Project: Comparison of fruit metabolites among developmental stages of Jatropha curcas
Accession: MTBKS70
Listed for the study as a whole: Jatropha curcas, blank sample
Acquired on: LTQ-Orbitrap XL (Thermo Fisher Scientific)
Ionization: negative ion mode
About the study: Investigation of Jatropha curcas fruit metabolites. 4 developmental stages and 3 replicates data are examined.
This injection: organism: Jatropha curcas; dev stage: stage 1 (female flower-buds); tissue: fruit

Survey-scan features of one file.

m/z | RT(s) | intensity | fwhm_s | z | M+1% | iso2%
697.072 | 1363 | 3.8e5 | 10 | 1 | 27 | 44
979.067 | 1363 | 3.4e5 | 10 | 1 | 45 | -
919.192 | 1363 | 3.1e5 | 7 | 1 | 48 | -
661.051 | 1363 | 2.8e5 | 9 | 1 | 33 | 69
539.234 | 1363 | 2.2e5 | 16 | 1 | 30 | -
243.123 | 1363 | 1.8e5 | 17 | - | - | -
952.076 | 1363 | 1.5e5 | 56 | - | - | -
883.171 | 1363 | 1.5e5 | 7 | - | - | -
513.080 | 1365 | 4.7e5 | 9 | 1 | 34 | 27
639.075 | 1365 | 2.5e5 | 10 | - | - | -
489.030 | 1365 | 1.6e5 | 10 | - | - | -
540.098 | 1365 | 1.5e5 | 10 | - | - | -
504.077 | 1365 | 1.4e5 | 10 | - | - | -
447.186 | 1366 | 6.5e5 | 9 | 1 | 21 | -
1015.125 | 1366 | 2.1e5 | 24 | 1 | 52 | -
438.931 | 1366 | 2.0e5 | 34 | - | - | -
331.009 | 1366 | 1.6e5 | 10 | - | - | -
541.249 | 1366 | 1.5e5 | 10 | - | - | -
491.082 | 1368 | 8.9e5 | 9 | 1 | 23 | -
173.082 | 1368 | 2.1e5 | 10 | - | - | -
705.298 | 1368 | 1.7e5 | 9 | 2 | 75 | -
663.119 | 1370 | 1.1e6 | 9 | 1 | 36 | 8
629.114 | 1370 | 7.3e5 | 10 | 1 | 34 | 7
585.123 | 1370 | 4.4e5 | 9 | 1 | 23 | -
1365.599 | 1370 | 3.1e5 | 9 | 1 | 94 | 28
357.119 | 1370 | 2.7e5 | 9 | 1 | 15 | -
655.150 | 1370 | 1.9e5 | 9 | - | - | -
389.181 | 1370 | 1.3e5 | 10 | - | - | -
1091.120 | 1372 | 3.8e5 | 15 | 1 | 62 | 20
916.280 | 1372 | 3.7e5 | 7 | 1 | 38 | -
379.030 | 1372 | 3.2e5 | 12 | - | - | -
609.145 | 1372 | 2.6e5 | 12 | 1 | 37 | -
577.191 | 1372 | 2.3e5 | 10 | 1 | 24 | -
571.145 | 1372 | 1.9e5 | 9 | 1 | 33 | -
619.084 | 1372 | 1.4e5 | 9 | - | - | -
474.043 | 1373 | 6.7e5 | 10 | 2 | 46 | -
483.048 | 1373 | 3.1e5 | 14 | 2 | 61 | -
435.186 | 1373 | 2.9e5 | 9 | - | - | -
755.181 | 1373 | 2.8e5 | 10 | 1 | 45 | -
603.148 | 1373 | 2.4e5 | 9 | - | - | -
577.082 | 1373 | 2.4e5 | 9 | 1 | 30 | -
549.254 | 1373 | 2.3e5 | 9 | 1 | 26 | -
709.175 | 1373 | 1.4e5 | 7 | - | - | -
967.104 | 1375 | 1.1e6 | 20 | 1 | 44 | 14
545.186 | 1375 | 3.1e5 | 9 | - | - | -
552.547 | 1375 | 2.9e5 | 21 | - | - | -
593.067 | 1375 | 1.6e5 | 22 | 1 | 42 | -
593.280 | 1377 | 1.8e5 | 14 | 1 | 34 | -
561.139 | 1378 | 9.3e5 | 9 | 1 | 32 | 5
315.087 | 1378 | 5.5e5 | 9 | - | - | -
567.207 | 1378 | 3.8e5 | 9 | 1 | 31 | -
479.249 | 1378 | 3.6e5 | 10 | 1 | 24 | -
481.134 | 1378 | 3.6e5 | 7 | 1 | 20 | -
749.098 | 1378 | 3.5e5 | 10 | 1 | 39 | -
784.238 | 1378 | 3.4e5 | 9 | 1 | 34 | -
395.192 | 1378 | 3.0e5 | 9 | - | - | -
471.105 | 1378 | 2.3e5 | 9 | - | - | -
981.083 | 1378 | 2.1e5 | 14 | 1 | 33 | -
655.098 | 1378 | 1.6e5 | 7 | - | - | -
345.097 | 1378 | 1.4e5 | 9 | - | - | -
577.285 | 1378 | 1.4e5 | 12 | - | - | -
737.135 | 1380 | 1.2e6 | 9 | 1 | 40 | -
633.108 | 1380 | 1.0e6 | 8 | 1 | 27 | 6
595.296 | 1380 | 2.6e5 | 9 | - | - | -
201.113 | 1380 | 2.1e5 | 10 | - | - | -
594.248 | 1380 | 1.7e5 | 12 | - | - | -
399.129 | 1382 | 4.4e5 | 10 | 1 | 21 | -
1207.015 | 1382 | 2.6e5 | 7 | 2 | 74 | -
905.010 | 1382 | 2.5e5 | 8 | 1 | 59 | -
227.129 | 1382 | 2.4e5 | 15 | - | - | -
1056.012 | 1382 | 1.7e5 | 8 | 2 | 99 | -
1269.109 | 1382 | 1.6e5 | 12 | 1 | 79 | 30
713.265 | 1382 | 1.5e5 | 8 | - | - | -
839.130 | 1384 | 6.8e5 | 7 | 1 | 37 | -
1358.520 | 1384 | 1.5e5 | 7 | 2 | 97 | -
461.238 | 1384 | 1.5e5 | 8 | - | - | -
801.114 | 1385 | 6.0e5 | 12 | 1 | 34 | 12
625.176 | 1385 | 4.2e5 | 5 | 1 | 34 | -
579.170 | 1385 | 3.5e5 | 8 | - | - | -
319.082 | 1385 | 1.7e5 | 8 | - | - | -
901.109 | 1385 | 1.4e5 | 15 | 1 | 44 | -
599.103 | 1387 | 9.3e5 | 10 | 1 | 28 | -
300.993 | 1387 | 2.2e5 | 16 | - | - | -
868.295 | 1387 | 1.9e5 | 8 | 1 | 42 | -
821.192 | 1387 | 1.7e5 | 8 | - | - | -
519.186 | 1389 | 7.1e5 | 8 | 1 | 29 | -
782.222 | 1389 | 3.8e5 | 16 | - | - | -
1181.167 | 1389 | 1.9e5 | 8 | 1 | 65 | -
357.134 | 1389 | 1.5e5 | 8 | - | - | -
867.234 | 1390 | 1.0e6 | 10 | 1 | 54 | 15
507.113 | 1390 | 9.3e5 | 10 | 1 | 22 | -
167.035 | 1390 | 9.1e5 | 13 | 1 | 7 | -
751.114 | 1390 | 6.5e5 | 11 | 1 | 40 | 9
313.071 | 1390 | 6.1e5 | 13 | 1 | 17 | -
1457.324 | 1390 | 2.0e5 | 9 | 1 | 111 | 52
343.082 | 1390 | 1.6e5 | 11 | 1 | 17 | -
941.234 | 1390 | 1.5e5 | 6 | - | - | -
1007.245 | 1390 | 1.5e5 | 9 | 1 | 46 | -
1085.277 | 1390 | 1.4e5 | 8 | 1 | 49 | -
883.228 | 1392 | 1.2e6 | 9 | 1 | 50 | 13
1027.270 | 1392 | 6.2e5 | 8 | 1 | 52 | 19
1155.318 | 1392 | 5.8e5 | 6 | 1 | 56 | -
866.236 | 1392 | 4.9e5 | 6 | 2 | 85 | -
577.657 | 1392 | 4.9e5 | 8 | - | - | -
1201.323 | 1392 | 4.9e5 | 6 | 1 | 61 | 23
600.158 | 1392 | 4.4e5 | 8 | 2 | 74 | -
798.217 | 1392 | 4.1e5 | 11 | 1 | 37 | -
669.077 | 1392 | 3.5e5 | 8 | 1 | 34 | 71
728.158 | 1392 | 3.4e5 | 8 | 2 | 119 | -
197.045 | 1392 | 3.3e5 | 13 | - | - | -
1017.240 | 1392 | 3.0e5 | 6 | 2 | 91 | -
802.213 | 1392 | 2.8e5 | 6 | 2 | 85 | -
485.085 | 1392 | 2.8e5 | 11 | 1 | 32 | 39
287.077 | 1392 | 2.5e5 | 13 | - | - | -
536.227 | 1392 | 2.3e5 | 18 | 1 | 29 | -
1073.275 | 1392 | 2.3e5 | 8 | 1 | 63 | -
899.223 | 1392 | 1.7e5 | 8 | - | - | -
1306.822 | 1392 | 1.6e5 | 6 | - | - | -
433.124 | 1392 | 1.5e5 | 10 | - | - | -
512.103 | 1392 | 1.5e5 | 10 | - | - | -
926.264 | 1393 | 8.2e5 | 11 | 1 | 50 | 12
797.124 | 1393 | 5.2e5 | 11 | 1 | 36 | 57
613.132 | 1393 | 3.0e5 | 13 | 1 | 26 | 30
539.056 | 1393 | 1.7e5 | 8 | 2 | 60 | -
783.225 | 1393 | 1.5e5 | 18 | - | - | -
475.217 | 1395 | 3.3e5 | 10 | 1 | 35 | -
1079.120 | 1395 | 1.8e5 | 10 | 1 | 40 | -
394.971 | 1396 | 3.0e5 | 11 | 1 | 15 | -
449.053 | 1396 | 1.5e5 | 7 | - | - | -
217.108 | 1398 | 4.1e5 | 8 | - | - | -
641.113 | 1398 | 3.0e5 | 8 | 1 | 30 | -
393.176 | 1398 | 2.9e5 | 10 | 1 | 18 | -
1137.265 | 1398 | 1.8e5 | 8 | 1 | 69 | -
953.090 | 1398 | 1.6e5 | 15 | - | - | -
603.098 | 1400 | 7.1e5 | 10 | 1 | 24 | -
545.129 | 1400 | 6.1e5 | 8 | 1 | 24 | -
1161.088 | 1400 | 5.1e5 | 15 | 1 | 60 | 23
491.046 | 1400 | 4.4e5 | 12 | 2 | 53 | -
599.238 | 1400 | 2.4e5 | 7 | 1 | 19 | -
455.212 | 1400 | 2.0e5 | 8 | - | - | -
601.118 | 1400 | 1.8e5 | 8 | - | - | -
983.099 | 1401 | 9.4e5 | 13 | 1 | 51 | 19
849.202 | 1401 | 7.2e5 | 8 | 1 | 42 | 17
482.040 | 1401 | 3.9e5 | 12 | 2 | 37 | -
435.223 | 1401 | 2.0e5 | 7 | - | - | -
965.087 | 1401 | 1.9e5 | 13 | - | - | -
1129.062 | 1403 | 4.8e5 | 20 | 1 | 59 | 24
365.145 | 1403 | 2.2e5 | 10 | - | - | -
479.249 | 1403 | 2.2e5 | 12 | 1 | 27 | -
347.170 | 1403 | 1.5e5 | 10 | - | - | -
609.181 | 1403 | 1.4e5 | 7 | - | - | -
712.160 | 1403 | 1.4e5 | 9 | 2 | 109 | -
227.128 | 1403 | 1.4e5 | 10 | - | - | -
826.212 | 1405 | 3.3e5 | 9 | 1 | 48 | -
779.108 | 1405 | 2.6e5 | 9 | 1 | 46 | -
564.027 | 1405 | 2.6e5 | 22 | 2 | 58 | -
580.040 | 1405 | 2.4e5 | 15 | 2 | 55 | -
1091.119 | 1407 | 2.2e5 | 28 | 1 | 79 | -
697.071 | 1407 | 2.1e5 | 9 | 1 | 30 | 70
595.201 | 1407 | 1.7e5 | 10 | - | - | -
513.079 | 1407 | 1.6e5 | 9 | - | - | -
629.113 | 1408 | 8.0e5 | 10 | 1 | 38 | -
477.233 | 1408 | 3.3e5 | 10 | - | - | -
585.087 | 1408 | 2.4e5 | 14 | - | - | -
755.108 | 1410 | 4.8e5 | 11 | 1 | 38 | -
549.217 | 1410 | 3.7e5 | 10 | 1 | 21 | -
741.092 | 1410 | 1.7e5 | 16 | 1 | 42 | -
519.207 | 1410 | 1.4e5 | 12 | - | - | -
577.191 | 1410 | 1.4e5 | 12 | 1 | 32 | -
452.048 | 1412 | 2.9e5 | 16 | 2 | 55 | -
531.186 | 1412 | 1.5e5 | 9 | - | - | -
377.181 | 1414 | 9.8e5 | 11 | 1 | 17 | -
567.228 | 1414 | 2.3e5 | 9 | - | - | -
405.176 | 1414 | 1.4e5 | 11 | - | - | -
377.160 | 1414 | 1.3e5 | 9 | - | - | -
689.134 | 1415 | 9.8e5 | 9 | 1 | 29 | 7
545.056 | 1415 | 3.2e5 | 26 | 2 | 66 | -
393.176 | 1415 | 2.0e5 | 9 | - | - | -
469.051 | 1415 | 1.5e5 | 29 | 2 | 45 | -
1101.569 | 1415 | 1.5e5 | 16 | - | - | -
474.043 | 1417 | 4.9e5 | 9 | 2 | 46 | -
483.048 | 1417 | 2.5e5 | 11 | 2 | 66 | -
713.265 | 1417 | 1.7e5 | 9 | - | - | -
631.165 | 1417 | 1.5e5 | 9 | - | - | -
641.113 | 1419 | 4.9e5 | 9 | 1 | 28 | -
687.119 | 1419 | 2.0e5 | 10 | 1 | 31 | -
539.056 | 1419 | 1.3e5 | 12 | 2 | 40 | -
431.097 | 1421 | 4.9e5 | 14 | 1 | 24 | -
951.072 | 1421 | 3.0e5 | 274 | - | - | -
633.108 | 1421 | 2.9e5 | 7 | 1 | 27 | -
355.103 | 1421 | 2.0e5 | 10 | - | - | -
143.071 | 1422 | 2.3e5 | 10 | - | - | -
245.139 | 1422 | 2.1e5 | 10 | - | - | -
955.214 | 1422 | 1.7e5 | 7 | 1 | 40 | -
585.124 | 1422 | 1.7e5 | 10 | - | - | -
303.108 | 1422 | 1.4e5 | 10 | - | - | -
307.085 | 1424 | 1.9e5 | 10 | - | - | -
284.032 | 1424 | 1.8e5 | 7 | - | - | -
493.098 | 1424 | 1.6e5 | 19 | - | - | -
417.212 | 1426 | 1.2e6 | 8 | 1 | 21 | -
796.201 | 1426 | 9.8e5 | 10 | 1 | 40 | 8
667.061 | 1426 | 5.8e5 | 10 | 1 | 27 | 65
749.098 | 1426 | 5.3e5 | 10 | 1 | 39 | -
483.069 | 1426 | 4.0e5 | 10 | 1 | 23 | 29
659.124 | 1426 | 3.7e5 | 10 | 1 | 34 | 10
565.191 | 1426 | 2.5e5 | 10 | 1 | 29 | -
510.088 | 1426 | 2.1e5 | 10 | - | - | -
819.307 | 1426 | 1.3e5 | 7 | - | - | -
475.217 | 1427 | 3.6e5 | 10 | 1 | 18 | -
1021.224 | 1427 | 2.6e5 | 7 | 1 | 71 | -
1111.219 | 1427 | 1.5e5 | 7 | - | - | -
699.095 | 1429 | 3.6e5 | 10 | 1 | 35 | 40
601.155 | 1429 | 2.9e5 | 8 | 1 | 24 | -
435.129 | 1429 | 2.3e5 | 10 | 1 | 24 | -
593.280 | 1429 | 2.1e5 | 7 | - | - | -
709.124 | 1429 | 2.0e5 | 10 | 1 | 39 | -
625.212 | 1429 | 1.5e5 | 8 | 1 | 29 | -
857.307 | 1429 | 1.4e5 | 9 | - | - | -
449.108 | 1431 | 4.0e5 | 10 | - | - | -
279.090 | 1431 | 3.1e5 | 10 | - | - | -
445.184 | 1431 | 2.6e5 | 9 | - | - | -
409.207 | 1432 | 8.1e5 | 9 | 1 | 18 | -
629.113 | 1432 | 4.6e5 | 10 | 1 | 27 | -
629.176 | 1432 | 2.6e5 | 9 | - | - | -
631.173 | 1432 | 1.6e5 | 9 | - | - | -
497.165 | 1432 | 1.6e5 | 9 | - | - | -
439.066 | 1434 | 4.1e5 | 10 | 1 | 28 | -
261.134 | 1436 | 2.8e5 | 9 | - | - | -
460.045 | 1438 | 4.9e5 | 16 | 2 | 52 | -
957.075 | 1438 | 1.6e5 | 14 | 1 | 62 | 35
453.056 | 1438 | 1.5e5 | 7 | 2 | 51 | -
451.040 | 1440 | 9.1e5 | 17 | 2 | 47 | -
163.040 | 1440 | 4.7e5 | 10 | 1 | 7 | -
287.149 | 1440 | 4.0e5 | 9 | - | - | -
907.119 | 1440 | 1.8e5 | 10 | 1 | 56 | -
479.118 | 1441 | 7.2e5 | 11 | 1 | 22 | -
433.113 | 1441 | 5.0e5 | 11 | 1 | 25 | -
403.160 | 1441 | 2.6e5 | 25 | 1 | 30 | -
903.086 | 1441 | 2.0e5 | 14 | 1 | 37 | -
271.061 | 1441 | 1.6e5 | 9 | - | - | -
427.160 | 1443 | 5.8e5 | 9 | 1 | 32 | -
764.212 | 1443 | 2.6e5 | 11 | 1 | 49 | -
609.124 | 1443 | 2.0e5 | 9 | 1 | 40 | -
738.087 | 1443 | 1.8e5 | 9 | 2 | 77 | -
483.048 | 1443 | 1.5e5 | 9 | - | - | -
295.061 | 1443 | 1.4e5 | 9 | - | - | -
758.316 | 1445 | 7.9e5 | 7 | 1 | 39 | -
450.993 | 1445 | 4.7e5 | 16 | 1 | 23 | -
629.176 | 1445 | 4.0e5 | 9 | 1 | 25 | 67
445.184 | 1445 | 3.8e5 | 11 | - | - | -
463.254 | 1445 | 3.4e5 | 11 | 1 | 26 | -
541.191 | 1445 | 2.7e5 | 16 | 1 | 30 | -
951.108 | 1445 | 2.4e5 | 11 | 1 | 60 | 16
472.202 | 1445 | 1.7e5 | 7 | - | - | -
563.118 | 1445 | 1.4e5 | 9 | 1 | 41 | -
780.206 | 1447 | 3.1e5 | 9 | 1 | 28 | -
733.103 | 1447 | 2.0e5 | 9 | 1 | 23 | -
929.367 | 1447 | 1.5e5 | 7 | 1 | 42 | -
183.030 | 1448 | 1.2e6 | 19 | 1 | 9 | -
449.108 | 1448 | 1.1e6 | 9 | 1 | 25 | -
495.113 | 1448 | 1.8e5 | 7 | 1 | 29 | -
1161.088 | 1450 | 6.1e5 | 12 | 1 | 59 | 19
580.040 | 1450 | 3.3e5 | 12 | 2 | 48 | -
398.036 | 1450 | 1.4e5 | 12 | - | - | -
617.113 | 1452 | 1.2e6 | 9 | 1 | 32 | 6
861.186 | 1452 | 3.2e5 | 9 | 1 | 43 | -
303.144 | 1452 | 2.6e5 | 7 | - | - | -
754.124 | 1452 | 2.5e5 | 9 | 1 | 35 | -
347.134 | 1452 | 2.2e5 | 9 | - | - | -
355.103 | 1452 | 2.0e5 | 9 | - | - | -
257.139 | 1452 | 1.4e5 | 7 | - | - | -
671.087 | 1452 | 1.4e5 | 7 | - | - | -
527.189 | 1454 | 3.5e5 | 9 | 1 | 19 | -
419.191 | 1454 | 1.5e5 | 9 | - | - | -
477.233 | 1454 | 1.4e5 | 10 | - | - | -
489.030 | 1455 | 4.7e5 | 10 | 2 | 48 | -
493.097 | 1455 | 1.7e5 | 9 | - | - | -
741.223 | 1457 | 4.2e5 | 9 | 1 | 32 | -
405.185 | 1457 | 2.0e5 | 10 | - | - | -
261.134 | 1459 | 2.1e5 | 12 | - | - | -
707.181 | 1459 | 1.8e5 | 14 | 1 | 37 | -
853.275 | 1459 | 1.7e5 | 10 | 1 | 48 | -
433.113 | 1459 | 1.6e5 | 10 | - | - | -
451.181 | 1459 | 1.4e5 | 10 | - | - | -
605.056 | 1459 | 1.4e5 | 14 | - | - | -
625.144 | 1461 | 1.2e6 | 10 | 1 | 28 | 62
468.171 | 1461 | 8.9e5 | 10 | 1 | 19 | -
349.056 | 1461 | 8.7e5 | 10 | 1 | 18 | -
665.243 | 1461 | 6.2e5 | 10 | 1 | 35 | 8
652.159 | 1461 | 6.2e5 | 12 | 1 | 31 | -
523.019 | 1461 | 3.9e5 | 12 | 1 | 23 | 62
607.108 | 1461 | 3.1e5 | 9 | 1 | 29 | -
125.024 | 1461 | 3.0e5 | 10 | - | - | -
101.024 | 1461 | 2.4e5 | 19 | - | - | -
366.046 | 1461 | 2.1e5 | 12 | - | - | -
285.040 | 1461 | 1.8e5 | 12 | - | - | -
1071.427 | 1461 | 1.7e5 | 7 | - | - | -
1235.502 | 1461 | 1.7e5 | 14 | 1 | 64 | 26
133.014 | 1461 | 1.6e5 | 17 | - | - | -
989.291 | 1462 | 2.7e5 | 9 | 1 | 37 | -
849.201 | 1462 | 1.9e5 | 10 | 1 | 57 | -
461.238 | 1464 | 2.7e5 | 14 | 1 | 26 | -
601.118 | 1464 | 1.6e5 | 7 | - | - | -
1065.140 | 1464 | 1.6e5 | 24 | - | - | -
723.170 | 1466 | 2.6e5 | 9 | 1 | 38 | -
481.134 | 1467 | 6.5e5 | 7 | 1 | 20 | -
529.191 | 1467 | 5.0e5 | 9 | 1 | 30 | 7
435.129 | 1467 | 2.3e5 | 7 | - | - | -
528.257 | 1467 | 1.9e5 | 16 | - | - | -
575.118 | 1467 | 1.8e5 | 9 | 1 | 43 | -
472.045 | 1467 | 1.4e5 | 12 | - | - | -
377.051 | 1469 | 8.6e5 | 9 | 2 | 37 | -
791.085 | 1469 | 3.2e5 | 9 | 1 | 35 | 32
523.238 | 1469 | 3.2e5 | 11 | 1 | 28 | -
453.056 | 1469 | 2.9e5 | 11 | 2 | 70 | -
169.014 | 1469 | 2.5e5 | 46 | - | - | -
683.145 | 1469 | 2.1e5 | 7 | - | - | -
907.119 | 1469 | 2.0e5 | 11 | 1 | 64 | -
1104.217 | 1469 | 1.6e5 | 9 | 1 | 65 | -
649.249 | 1469 | 1.4e5 | 11 | - | - | -
981.119 | 1471 | 9.4e5 | 14 | 1 | 44 | 14
595.295 | 1471 | 2.7e5 | 11 | - | - | -
495.222 | 1471 | 2.1e5 | 7 | - | - | -
815.129 | 1471 | 1.8e5 | 9 | 1 | 39 | -
601.227 | 1471 | 1.4e5 | 9 | 3 | 58 | -
1161.088 | 1473 | 4.6e5 | 19 | 1 | 56 | 26
593.280 | 1473 | 1.4e5 | 9 | - | - | -
475.217 | 1474 | 3.7e5 | 9 | 1 | 26 | -
526.277 | 1474 | 1.8e5 | 14 | - | - | -
677.243 | 1474 | 1.6e5 | 12 | 1 | 38 | -
662.252 | 1474 | 1.6e5 | 25 | - | - | -
399.071 | 1476 | 6.5e5 | 9 | 1 | 25 | -
437.054 | 1476 | 4.4e5 | 9 | 1 | 28 | -
385.128 | 1476 | 2.0e5 | 9 | - | - | -
431.134 | 1476 | 1.9e5 | 9 | - | - | -
611.139 | 1476 | 1.4e5 | 9 | - | - | -
229.144 | 1478 | 1.5e5 | 12 | - | - | -
279.090 | 1480 | 2.9e5 | 11 | - | - | -
580.040 | 1480 | 2.5e5 | 19 | 2 | 68 | -
801.113 | 1480 | 2.5e5 | 11 | 1 | 43 | -
699.095 | 1480 | 1.9e5 | 9 | 1 | 32 | 30
665.058 | 1480 | 1.6e5 | 9 | 2 | 62 | -
1331.125 | 1480 | 1.4e5 | 9 | - | - | -
625.321 | 1480 | 1.4e5 | 9 | - | - | -
709.124 | 1480 | 1.4e5 | 11 | - | - | -
661.248 | 1482 | 3.7e5 | 25 | - | - | -
507.113 | 1482 | 1.6e5 | 11 | - | - | -
622.185 | 1482 | 1.5e5 | 11 | - | - | -
319.082 | 1483 | 8.0e5 | 9 | 1 | 15 | -
273.076 | 1483 | 4.1e5 | 9 | - | - | -
655.280 | 1483 | 2.6e5 | 9 | - | - | -
137.024 | 1483 | 1.8e5 | 9 | - | - | -
392.056 | 1483 | 1.5e5 | 11 | - | - | -
453.055 | 1485 | 1.2e6 | 9 | 2 | 44 | -
433.113 | 1485 | 8.4e5 | 9 | 1 | 21 | -
907.118 | 1485 | 2.9e5 | 9 | 1 | 40 | -
371.134 | 1485 | 2.4e5 | 12 | 1 | 19 | -
279.123 | 1485 | 2.0e5 | 12 | - | - | -
325.129 | 1485 | 1.7e5 | 11 | 1 | 19 | -
781.123 | 1485 | 1.5e5 | 9 | 1 | 49 | -
581.186 | 1485 | 1.4e5 | 7 | - | - | -
713.155 | 1487 | 4.0e5 | 9 | 1 | 34 | -
688.325 | 1487 | 2.1e5 | 7 | - | - | -
479.118 | 1487 | 2.1e5 | 9 | - | - | -
493.228 | 1489 | 9.6e5 | 11 | 1 | 28 | -
523.238 | 1489 | 3.5e5 | 11 | 1 | 30 | -
650.274 | 1489 | 2.9e5 | 9 | 1 | 21 | -
477.233 | 1489 | 1.7e5 | 11 | - | - | -
461.238 | 1489 | 1.4e5 | 14 | - | - | -
609.311 | 1489 | 1.4e5 | 16 | 1 | 35 | -
521.134 | 1489 | 1.4e5 | 9 | - | - | -
431.097 | 1490 | 7.9e5 | 11 | 1 | 26 | -
427.066 | 1490 | 6.3e5 | 11 | 1 | 22 | -
451.040 | 1490 | 5.9e5 | 11 | 2 | 54 | -
460.045 | 1490 | 1.8e5 | 11 | 2 | 52 | -
453.009 | 1490 | 1.8e5 | 14 | - | - | -
555.149 | 1490 | 1.7e5 | 12 | - | - | -
317.030 | 1492 | 6.8e5 | 11 | - | - | -
363.035 | 1494 | 1.3e5 | 7 | - | - | -
614.329 | 1496 | 2.6e5 | 14 | 1 | 27 | -
463.123 | 1496 | 1.8e5 | 11 | - | - | -
349.186 | 1496 | 1.5e5 | 9 | - | - | -
393.064 | 1496 | 1.5e5 | 7 | - | - | -
457.279 | 1496 | 1.4e5 | 7 | - | - | -
465.055 | 1497 | 1.9e5 | 9 | 2 | 39 | -
384.078 | 1497 | 1.7e5 | 88 | - | - | -
385.128 | 1499 | 2.2e5 | 11 | - | - | -
167.035 | 1499 | 2.0e5 | 9 | - | - | -
1319.647 | 1499 | 1.5e5 | 298 | - | - | -
649.249 | 1501 | 3.0e5 | 11 | 1 | 38 | -
379.196 | 1503 | 7.1e5 | 14 | 1 | 15 | -
437.054 | 1503 | 5.9e5 | 9 | 1 | 19 | -
244.985 | 1503 | 4.6e5 | 46 | - | - | -
650.100 | 1503 | 1.9e5 | 16 | 2 | 66 | -
479.118 | 1505 | 5.3e5 | 7 | 1 | 20 | -
539.188 | 1505 | 3.2e5 | 9 | - | - | -
489.269 | 1505 | 3.0e5 | 11 | 1 | 29 | -
433.113 | 1505 | 2.6e5 | 11 | 1 | 18 | -
415.102 | 1505 | 1.5e5 | 9 | - | - | -
180.989 | 1506 | 2.8e5 | 44 | - | - | -
